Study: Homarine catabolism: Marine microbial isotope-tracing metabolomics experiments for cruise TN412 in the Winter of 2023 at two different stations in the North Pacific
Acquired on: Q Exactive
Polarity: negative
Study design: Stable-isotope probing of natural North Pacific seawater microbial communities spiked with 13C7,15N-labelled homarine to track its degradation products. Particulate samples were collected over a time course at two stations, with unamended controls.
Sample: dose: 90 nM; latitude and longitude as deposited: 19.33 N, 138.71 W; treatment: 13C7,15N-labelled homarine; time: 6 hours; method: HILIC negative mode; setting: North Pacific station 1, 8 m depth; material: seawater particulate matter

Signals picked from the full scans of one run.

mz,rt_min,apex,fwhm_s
93.033,11.84,1.6e5,61
117.091,11.86,6.3e4,76
117.019,11.87,6.7e4,6
122.035,11.89,3.8e5,4
141.001,11.89,9.3e4,51
61.027,11.92,8.3e4,55
135.982,11.92,5.9e4,36
132.039,11.92,5.7e4,5
90.009,11.97,5.2e5,55
82.040,11.97,5.2e5,19
123.055,11.97,4.4e5,46
213.089,11.97,1.1e5,9
117.020,11.97,1.1e5,4
199.062,11.97,8.3e4,7
276.102,11.98,7.6e4,9
347.032,12.00,6.2e4,11
289.042,12.03,9.5e4,11
237.124,12.03,6.0e4,41
81.045,12.04,5.8e5,19
145.061,12.04,1.2e5,11
122.035,12.06,4.9e5,13
96.056,12.06,1.8e5,24
131.043,12.07,6.2e4,17
162.030,12.10,5.8e4,25
119.035,12.12,6.2e4,41
82.040,12.13,5.5e5,11
82.029,12.13,5.5e5,33
81.045,12.13,5.3e5,5
86.024,12.13,2.7e5,68
76.987,12.13,2.4e5,14
96.056,12.13,2.0e5,7
84.019,12.13,1.6e5,21
96.008,12.13,1.2e5,72
140.965,12.13,1.2e5,211
61.998,12.13,1.1e5,129
115.014,12.13,6.3e4,10
108.044,12.13,6.2e4,31
185.046,12.13,6.0e4,55
214.081,12.15,1.4e5,56
341.109,12.21,4.2e5,11
118.040,12.23,6.6e5,34
61.016,12.23,2.2e5,9
213.089,12.23,1.2e5,53
227.105,12.23,6.0e4,25
131.060,12.23,5.8e4,4
136.051,12.24,6.6e5,31
117.020,12.24,1.1e5,8
169.051,12.24,1.0e5,7
82.040,12.26,5.5e5,7
121.029,12.26,3.5e5,18
81.045,12.27,5.0e5,23
76.987,12.27,2.4e5,6
80.964,12.29,4.2e5,18
123.038,12.29,5.7e4,14
160.062,12.31,1.2e5,30
61.003,12.31,8.9e4,9
92.049,12.32,1.2e5,215
135.944,12.32,8.8e4,23
193.973,12.32,6.1e4,79
129.091,12.34,6.4e4,45
61.115,12.35,1.6e5,12
311.398,12.37,7.2e4,11
180.077,12.40,6.8e4,21
182.047,12.41,6.2e4,23
122.035,12.43,5.3e5,8
116.024,12.43,2.3e5,17
176.082,12.43,9.9e4,18
164.065,12.43,6.7e4,22
346.056,12.43,6.5e4,10
123.030,12.43,6.1e4,49
80.964,12.44,4.6e5,23
76.990,12.44,4.4e5,91
203.093,12.46,1.1e5,36
143.035,12.46,1.0e5,11
310.898,12.46,6.6e4,41
61.001,12.48,4.1e5,135
61.017,12.48,2.6e5,15
201.078,12.48,1.5e5,48
138.030,12.48,1.0e5,31
104.034,12.48,8.6e4,9
256.424,12.48,6.4e4,14
201.089,12.48,6.2e4,8
158.055,12.48,6.1e4,54
203.057,12.48,6.0e4,12
117.020,12.49,1.2e5,7
82.040,12.52,5.9e5,19
82.029,12.52,5.5e5,11
118.040,12.52,5.4e5,7
82.029,12.63,5.2e5,6
76.987,12.63,1.5e5,19
81.045,12.65,4.9e5,9
128.034,12.71,3.0e5,8
61.036,12.71,7.1e4,41
151.062,12.72,4.3e5,8
152.059,12.72,3.8e5,8
147.042,12.72,1.8e5,7
90.970,12.74,3.6e5,93
186.025,12.74,3.2e5,9
102.055,12.74,3.1e5,9
244.016,12.74,1.2e5,10
302.007,12.74,7.3e4,12
151.056,12.74,7.2e4,10
107.065,12.74,6.2e4,8
130.040,12.75,6.8e5,57
118.040,12.75,5.8e5,22
204.089,12.75,1.0e5,6
176.082,12.75,8.7e4,7
230.105,12.75,8.2e4,11
134.048,12.75,6.5e4,10
149.054,12.75,6.2e4,41
172.051,12.77,7.9e4,18
162.030,12.77,7.3e4,17
149.035,12.77,6.2e4,81
81.045,12.78,5.7e5,8
61.017,12.78,2.0e5,6
317.055,12.85,2.7e5,12
218.068,12.85,5.8e4,10
61.027,12.86,7.4e4,43
82.029,12.88,4.9e5,10
81.045,12.88,4.3e5,5
132.029,12.98,2.3e5,8
61.004,13.01,6.6e4,15
143.107,13.03,8.3e4,50
63.999,13.03,8.0e4,99
229.084,13.05,5.8e4,8
82.040,13.06,6.3e5,10
81.045,13.06,5.7e5,23
108.019,13.06,3.5e5,60
61.017,13.06,2.0e5,19
104.024,13.06,1.4e5,9
94.004,13.06,1.2e5,5
188.094,13.06,8.3e4,17
115.014,13.06,6.9e4,9
137.054,13.06,5.9e4,18
82.029,13.08,6.6e5,25
111.019,13.08,1.8e5,19
137.035,13.08,1.6e5,24
127.050,13.08,1.0e5,9
125.071,13.08,6.6e4,23
61.005,13.08,6.6e4,7
256.947,13.09,1.0e5,80
255.923,13.12,8.9e4,19
156.000,13.14,8.9e4,40
198.956,13.14,6.3e4,34
141.001,13.19,9.4e4,71
121.059,13.22,6.5e4,19
312.397,13.23,6.2e4,37
226.054,13.25,1.3e5,90
80.964,13.26,4.3e5,54
192.972,13.26,2.1e5,133
172.976,13.28,1.3e5,112
237.089,13.28,7.5e4,31
61.002,13.29,2.4e5,5
121.028,13.29,8.3e4,9
312.897,13.29,6.6e4,25
165.019,13.34,5.7e4,15
90.970,13.36,3.8e5,39
117.018,13.37,3.6e5,9
147.029,13.37,1.4e5,9
94.040,13.39,8.1e4,49
168.077,13.39,5.9e4,41
82.040,13.40,6.1e5,52
81.045,13.40,5.3e5,9
95.024,13.40,4.9e5,86
186.078,13.40,4.2e5,31
124.051,13.40,4.2e5,44
177.078,13.40,3.1e5,101
146.071,13.40,2.9e5,83
160.051,13.40,2.8e5,25
96.056,13.40,2.8e5,43
202.073,13.40,2.1e5,32
146.035,13.40,2.0e5,15
174.067,13.40,1.6e5,21
158.035,13.40,1.2e5,10
117.045,13.40,1.2e5,6
158.072,13.40,1.2e5,25
196.062,13.40,1.2e5,48
107.037,13.40,1.1e5,19
191.093,13.40,1.0e5,100
193.073,13.40,9.3e4,20
95.060,13.40,8.2e4,33
241.084,13.40,8.1e4,42
229.084,13.40,8.0e4,5
242.105,13.40,7.5e4,16
180.077,13.40,7.4e4,15
185.046,13.40,6.9e4,47
226.073,13.40,6.8e4,9
223.074,13.40,6.7e4,14
240.089,13.40,6.6e4,9
112.051,13.40,6.6e4,17
158.055,13.40,6.1e4,78
135.038,13.40,6.1e4,16
203.057,13.40,6.0e4,17
160.070,13.40,6.0e4,57
129.045,13.40,6.0e4,16
116.927,13.42,2.1e5,89
61.017,13.42,1.6e5,14
119.035,13.42,6.3e4,52
137.071,13.42,5.7e4,28
255.923,13.46,6.8e4,87
61.017,13.48,2.0e5,4
101.023,13.49,6.1e4,91
81.045,13.53,5.4e5,6
122.035,13.53,5.2e5,6
134.981,13.53,2.9e5,212
228.089,13.53,1.2e5,17
310.898,13.53,1.1e5,18
156.000,13.54,9.4e4,25
172.070,13.54,8.3e4,25
133.051,13.56,6.5e5,45
75.993,13.56,3.9e5,216
93.033,13.56,1.6e5,88
210.078,13.56,1.5e5,21
142.040,13.56,1.5e5,17
174.078,13.56,1.4e5,28
135.030,13.56,1.2e5,15
117.020,13.56,1.1e5,15
122.054,13.56,6.7e4,26
224.094,13.56,6.2e4,17
230.068,13.56,6.1e4,13
108.032,13.56,5.9e4,37
170.047,13.56,5.8e4,78
246.100,13.56,5.8e4,15
200.057,13.57,9.6e4,13
164.065,13.57,6.7e4,86
214.080,13.60,1.1e5,33
157.123,13.60,1.0e5,85
133.984,13.62,2.6e5,211
145.013,13.62,5.9e4,7
103.029,13.66,6.1e4,35
61.027,13.68,9.1e4,43
198.956,13.68,6.4e4,70
80.964,13.71,3.5e5,6
89.023,13.73,8.8e4,10
76.990,13.76,4.3e5,41
179.056,13.76,1.0e5,30
61.036,13.76,7.4e4,36
91.021,13.77,1.4e5,217
148.961,13.77,1.3e5,131
220.938,13.77,6.1e4,13
61.017,13.83,1.4e5,7
190.974,13.88,4.9e5,133
175.024,13.88,1.5e5,9
122.071,13.88,8.4e4,62
256.923,13.88,7.8e4,9
93.045,13.88,7.4e4,29
108.044,13.88,6.4e4,44
218.105,13.88,5.7e4,32
90.970,13.91,4.0e5,84
224.094,13.91,5.8e4,68
239.105,13.93,7.0e4,18
117.020,13.94,1.6e5,6
255.100,13.94,9.6e4,14
131.043,13.94,7.2e4,8
137.054,13.94,6.2e4,19
170.046,13.94,6.0e4,19
149.082,13.94,5.7e4,14
81.045,13.96,5.5e5,30
61.001,13.96,2.2e5,8
161.082,13.96,1.6e5,45
230.105,13.96,8.4e4,28
141.066,13.96,7.4e4,8
116.927,13.99,2.0e5,66
103.003,14.00,1.6e5,11
121.029,14.00,1.5e5,10
61.027,14.00,8.3e4,36
80.964,14.02,4.0e5,28
176.057,14.02,8.2e4,13
165.019,14.03,2.6e5,10
61.998,14.03,1.0e5,42
133.013,14.05,4.3e5,11
240.089,14.05,6.0e4,19
215.094,14.05,5.9e4,31
311.897,14.06,8.3e4,23
115.003,14.06,6.8e4,10
220.938,14.08,6.1e4,46
220.944,14.09,8.8e4,28
119.048,14.09,6.8e4,4
76.987,14.11,5.0e5,10
213.089,14.14,1.1e5,54
122.035,14.16,6.8e5,7
81.045,14.16,6.1e5,11
118.040,14.16,5.4e5,24
161.046,14.16,2.5e5,54
176.057,14.16,7.2e4,6
232.084,14.16,6.3e4,28
193.973,14.16,5.7e4,72
162.030,14.16,5.7e4,21
86.024,14.17,3.5e5,99
61.017,14.17,1.9e5,11
135.030,14.17,1.2e5,27
72.992,14.17,7.7e4,22
84.019,14.19,1.7e5,65
167.057,14.19,6.3e4,29
71.013,14.20,6.5e4,64
256.424,14.22,6.0e4,18
118.004,14.25,6.7e4,29
156.000,14.26,8.6e4,22
118.040,14.28,5.5e5,16
64.005,14.29,6.0e4,7
117.020,14.34,1.4e5,18
311.398,14.34,7.6e4,6
312.397,14.36,7.5e4,8
256.423,14.36,7.4e4,10
82.029,14.39,6.0e5,14
214.082,14.39,1.1e5,5
123.030,14.39,6.3e4,16
156.000,14.45,8.4e4,29
81.045,14.49,4.7e5,5
191.975,14.49,1.9e5,131
205.159,14.49,9.4e4,35
206.952,14.49,9.4e4,82
93.033,14.51,1.6e5,66
61.005,14.51,5.8e4,28
148.062,14.52,9.8e4,23
118.040,14.54,5.1e5,4
199.062,14.54,8.4e4,18
100.984,14.54,6.0e4,35
199.073,14.56,7.6e4,49
79.029,14.57,1.9e5,16
96.008,14.57,1.4e5,27
72.008,14.57,8.5e4,36
96.019,14.57,6.4e4,20
139.062,14.57,6.2e4,7
95.024,14.59,5.8e5,25
191.057,14.59,1.1e5,22
110.024,14.59,8.9e4,10
126.030,14.59,7.2e4,17
149.035,14.59,6.1e4,38
162.030,14.60,7.2e4,25
200.094,14.62,1.2e5,30
310.898,14.62,8.3e4,46
176.046,14.62,7.8e4,34
192.077,14.62,6.2e4,30
165.041,14.62,6.1e4,57
148.070,14.66,5.9e4,18
76.987,14.68,3.7e5,17
65.997,14.69,5.1e5,29
120.019,14.69,1.5e5,39
176.082,14.69,9.2e4,10
118.040,14.71,6.7e5,12
133.051,14.71,6.0e5,17
146.071,14.71,2.9e5,29
110.043,14.71,1.9e5,18
117.020,14.71,1.6e5,25
123.019,14.71,1.5e5,54
138.030,14.71,1.5e5,52
115.029,14.71,1.3e5,70
203.093,14.71,1.2e5,25
159.030,14.71,1.2e5,13
95.060,14.71,9.6e4,30
141.066,14.71,8.2e4,19
61.027,14.71,7.7e4,36
241.084,14.71,7.5e4,19
160.070,14.71,6.9e4,8
217.073,14.71,6.8e4,42
215.094,14.71,6.6e4,31
164.057,14.71,6.1e4,46
141.030,14.71,6.1e4,16
85.003,14.71,6.0e4,12
61.017,14.73,1.4e5,6
135.982,14.73,5.7e4,21
214.082,14.76,1.4e5,15
108.032,14.76,6.9e4,16
94.992,14.76,5.9e4,95
218.105,14.76,5.8e4,52
300.924,14.80,6.7e4,37
116.927,14.83,1.9e5,24
61.017,14.85,1.3e5,6
154.061,14.85,1.0e5,25
61.017,14.86,2.9e5,8
134.071,14.86,2.2e5,120
92.032,14.86,1.1e5,67
92.013,14.86,6.6e4,7
151.050,14.91,1.2e5,30
137.054,14.91,8.2e4,26
125.071,14.91,8.2e4,29
172.070,14.91,7.8e4,19
207.088,14.91,6.5e4,6
158.054,14.91,6.4e4,23
93.028,14.91,5.8e4,76
61.004,14.94,6.3e4,17
61.027,14.96,7.0e4,32
158.007,14.97,1.8e5,218
140.046,14.97,1.6e5,31
214.081,14.97,1.6e5,111
101.060,14.97,1.4e5,217
120.019,14.97,1.4e5,16
103.998,14.99,4.4e5,14
121.040,14.99,4.1e5,59
138.066,14.99,4.0e5,56
110.043,14.99,2.9e5,4
133.040,14.99,2.5e5,35
137.035,14.99,2.2e5,31
189.078,15.00,3.8e5,22
89.013,15.00,3.1e5,55
172.062,15.00,2.9e5,62
119.024,15.02,3.6e5,6
116.024,15.02,3.5e5,16
137.940,15.03,5.9e5,32
